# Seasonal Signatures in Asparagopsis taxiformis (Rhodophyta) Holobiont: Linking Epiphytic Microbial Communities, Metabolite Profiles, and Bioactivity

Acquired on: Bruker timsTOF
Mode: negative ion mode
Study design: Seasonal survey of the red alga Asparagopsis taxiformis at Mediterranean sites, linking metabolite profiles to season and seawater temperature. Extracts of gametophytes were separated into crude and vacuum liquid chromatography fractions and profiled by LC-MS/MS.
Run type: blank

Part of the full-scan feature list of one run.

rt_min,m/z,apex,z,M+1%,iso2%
2.39,306.897,1.3e3,-,-,-
2.40,174.993,1.3e3,-,-,-
2.54,162.960,1.4e3,-,-,-
2.58,280.875,1.2e3,-,-,-
2.71,346.847,1.4e3,-,-,-
2.76,140.978,1.5e3,-,-,-
2.88,262.908,1.5e3,-,-,-
2.92,142.996,1.4e3,-,-,-
2.94,434.844,1.5e3,-,-,-
2.97,174.992,1.1e3,-,-,-
3.09,350.871,1.2e3,-,-,-
3.16,224.916,1.2e3,-,-,-
3.19,264.908,1.2e3,-,-,-
3.26,246.930,1.2e3,-,-,-
3.30,204.914,1.4e3,-,-,-
3.45,264.926,1.3e3,-,-,-
3.49,224.916,1.3e3,-,-,-
3.50,244.906,1.3e3,-,-,-
3.62,388.835,1.4e3,-,-,-
3.81,176.936,1.1e3,-,-,-
3.86,388.836,1.2e3,-,-,-
3.91,224.916,1.3e3,-,-,-
4.00,117.929,1.5e3,-,-,-
4.02,255.234,1.3e3,-,-,-
4.05,361.867,1.5e3,-,-,-
4.17,388.836,1.3e3,-,-,-
4.17,118.951,1.2e3,-,-,-
4.26,452.813,1.5e3,-,-,-
4.31,388.836,1.2e3,-,-,-
4.41,450.840,1.1e3,-,-,-
4.43,134.923,1.4e3,-,-,-
4.43,450.821,1.3e3,-,-,-
4.50,467.832,1.2e3,-,-,-
4.52,458.829,1.4e3,-,-,-
4.55,201.025,1.2e3,-,-,-
4.62,436.841,1.5e3,-,-,-
4.70,372.862,1.3e3,-,-,-
4.72,606.779,1.3e3,-,-,-
4.74,134.924,1.1e3,-,-,-
4.77,414.849,1.4e3,-,-,-
4.84,470.838,1.3e3,-,-,-
4.91,606.779,1.3e3,-,-,-
4.93,142.996,1.5e3,-,-,-
4.93,144.965,1.4e3,-,-,-
4.96,458.829,1.4e3,-,-,-
4.98,370.874,1.5e3,-,-,-
5.01,264.926,1.3e3,-,-,-
5.03,308.886,1.3e3,-,-,-
5.08,361.867,1.3e3,-,-,-
5.19,606.781,1.3e3,-,-,-
5.21,264.926,1.2e3,-,-,-
5.23,341.045,1.1e3,-,-,-
5.31,512.981,1.4e3,-,-,-
5.31,184.968,1.2e3,-,-,-
5.42,500.202,1.5e3,-,-,-
5.55,370.872,1.4e3,-,-,-
5.58,410.825,1.4e3,-,-,-
5.61,414.850,1.4e3,-,-,-
5.65,116.951,1.3e3,-,-,-
5.73,264.909,1.3e3,-,-,-
5.77,142.996,1.2e3,-,-,-
5.84,116.951,1.2e3,-,-,-
5.85,467.833,1.4e3,-,-,-
5.85,503.825,1.3e3,-,-,-
5.87,478.827,1.3e3,-,-,-
5.89,164.978,1.2e3,-,-,-
5.92,134.973,1.3e3,-,-,-
5.97,368.885,1.3e3,-,-,-
5.99,405.848,1.5e3,-,-,-
5.99,584.790,1.2e3,-,-,-
6.01,564.794,1.5e3,-,-,-
6.01,520.815,1.3e3,-,-,-
6.06,370.873,1.3e3,-,-,-
6.15,523.821,1.5e3,-,-,-
6.15,520.815,1.5e3,-,-,-
6.18,160.950,1.3e3,-,-,-
6.33,241.218,1.5e3,-,-,-
6.35,503.825,1.4e3,-,-,-
6.37,609.790,1.5e3,-,-,-
6.42,368.884,1.5e3,-,-,-
6.42,410.825,1.2e3,-,-,-
6.45,373.885,1.3e3,-,-,-
6.49,144.965,1.4e3,-,-,-
6.56,718.760,1.5e3,-,-,-
6.61,236.105,1.5e3,-,-,-
6.65,145.971,1.3e3,-,-,-
6.70,368.885,1.4e3,-,-,-
6.80,436.841,1.3e3,-,-,-
6.81,114.934,1.3e3,-,-,-
6.81,373.885,1.3e3,-,-,-
6.81,640.780,1.2e3,-,-,-
6.86,482.872,1.2e3,-,-,-
6.90,474.849,1.4e3,-,-,-
6.94,381.871,1.4e3,-,-,-
7.10,482.871,1.2e3,-,-,-
7.16,556.798,1.4e3,-,-,-
7.26,114.934,1.5e3,-,-,-
7.31,236.106,1.1e3,-,-,-
7.33,244.875,1.5e3,-,-,-
7.42,248.896,1.4e3,-,-,-
7.54,236.106,1.2e3,-,-,-
7.84,354.860,1.2e3,-,-,-
7.95,244.875,1.5e3,-,-,-
8.00,641.177,1.2e3,-,-,-
8.08,204.971,1.2e3,-,-,-
8.09,354.861,1.3e3,-,-,-
8.31,261.060,1.2e3,-,-,-
8.43,119.947,1.3e3,-,-,-
8.50,116.962,1.5e3,-,-,-
8.50,719.319,1.1e3,-,-,-
8.52,470.243,1.3e3,-,-,-
8.61,937.409,1.5e3,-,-,-
8.62,365.219,1.4e3,-,-,-
8.64,511.251,1.5e3,-,-,-
8.70,208.908,1.4e3,-,-,-
8.77,997.430,1.3e3,-,-,-
8.79,379.358,1.4e3,-,-,-
8.81,144.965,1.5e3,-,-,-
8.90,666.240,1.5e3,-,-,-
8.95,574.498,1.5e3,-,-,-
8.95,425.184,1.3e3,-,-,-
9.01,411.170,1.2e3,-,-,-
9.01,682.334,1.1e3,-,-,-
9.08,114.934,1.5e3,-,-,-
9.24,332.293,1.4e3,-,-,-
9.29,667.307,1.4e3,-,-,-
9.31,241.075,1.2e3,-,-,-
9.31,305.004,1.2e3,-,-,-
9.43,775.540,1.3e3,-,-,-
9.45,797.542,1.5e3,-,-,-
9.61,488.258,1.3e3,-,-,-
9.61,717.603,1.2e3,-,-,-
9.63,648.250,1.4e3,-,-,-
9.68,328.286,1.5e3,-,-,-
9.68,627.521,1.4e3,-,-,-
9.68,471.273,1.4e3,-,-,-
9.80,813.518,1.4e3,-,-,-
9.80,729.628,1.3e3,-,-,-
9.82,776.542,1.3e3,-,-,-
9.82,367.162,1.3e3,-,-,-
9.88,297.279,1.4e3,-,-,-
9.94,571.327,1.2e3,-,-,-
9.94,647.306,1.2e3,-,-,-
10.02,136.892,1.5e3,-,-,-
10.02,199.170,1.3e3,-,-,-
10.10,511.260,1.2e3,-,-,-
10.15,840.477,1.4e3,-,-,-
10.42,378.297,1.2e3,-,-,-
10.45,585.529,1.2e3,-,-,-
10.45,556.269,1.1e3,-,-,-
10.56,828.620,1.5e3,-,-,-
10.72,691.287,1.5e3,-,-,-
10.72,345.284,1.2e3,-,-,-
10.78,221.155,1.5e3,-,-,-
10.78,477.388,1.5e3,-,-,-
10.78,725.456,1.5e3,-,-,-
10.81,977.399,1.4e3,-,-,-
10.84,744.636,1.3e3,-,-,-
10.84,965.633,1.2e3,-,-,-
10.87,556.268,1.1e3,-,-,-
10.91,645.514,1.5e3,-,-,-
10.91,764.578,1.3e3,-,-,-
10.91,433.263,1.2e3,-,-,-
10.94,531.374,1.4e3,-,-,-
10.94,735.442,1.4e3,-,-,-
10.94,103.004,1.3e3,-,-,-
10.94,277.183,1.3e3,-,-,-
10.94,332.290,1.3e3,-,-,-
10.94,480.308,1.2e3,-,-,-
10.97,779.574,1.5e3,-,-,-
10.97,421.281,1.3e3,-,-,-
10.97,625.400,1.2e3,-,-,-
10.97,705.677,1.2e3,-,-,-
10.97,115.077,1.2e3,-,-,-
11.00,719.608,1.5e3,-,-,-
11.00,769.414,1.5e3,-,-,-
11.00,774.637,1.4e3,-,-,-
11.00,569.282,1.4e3,-,-,-
11.00,753.547,1.4e3,-,-,-
11.00,704.946,1.3e3,-,-,-
11.00,671.352,1.3e3,-,-,-
11.03,605.447,1.5e3,-,-,-
11.03,898.564,1.4e3,-,-,-
11.03,722.300,1.4e3,-,-,-
11.03,809.461,1.3e3,-,-,-
11.03,681.486,1.3e3,-,-,-
11.06,666.305,1.5e3,-,-,-
11.09,325.185,1.3e3,-,-,-
11.12,236.106,1.5e3,-,-,-
11.12,798.557,1.4e3,-,-,-
11.17,755.565,1.4e3,-,-,-
11.19,793.545,1.5e3,-,-,-
11.21,359.015,1.5e3,-,-,-
11.43,627.521,1.3e3,-,-,-
11.59,764.517,1.2e3,-,-,-
11.61,254.927,1.3e3,-,-,-
11.69,292.900,1.2e3,-,-,-
11.72,471.223,1.5e3,-,-,-
11.74,384.835,1.3e3,-,-,-
11.75,160.934,1.2e3,-,-,-
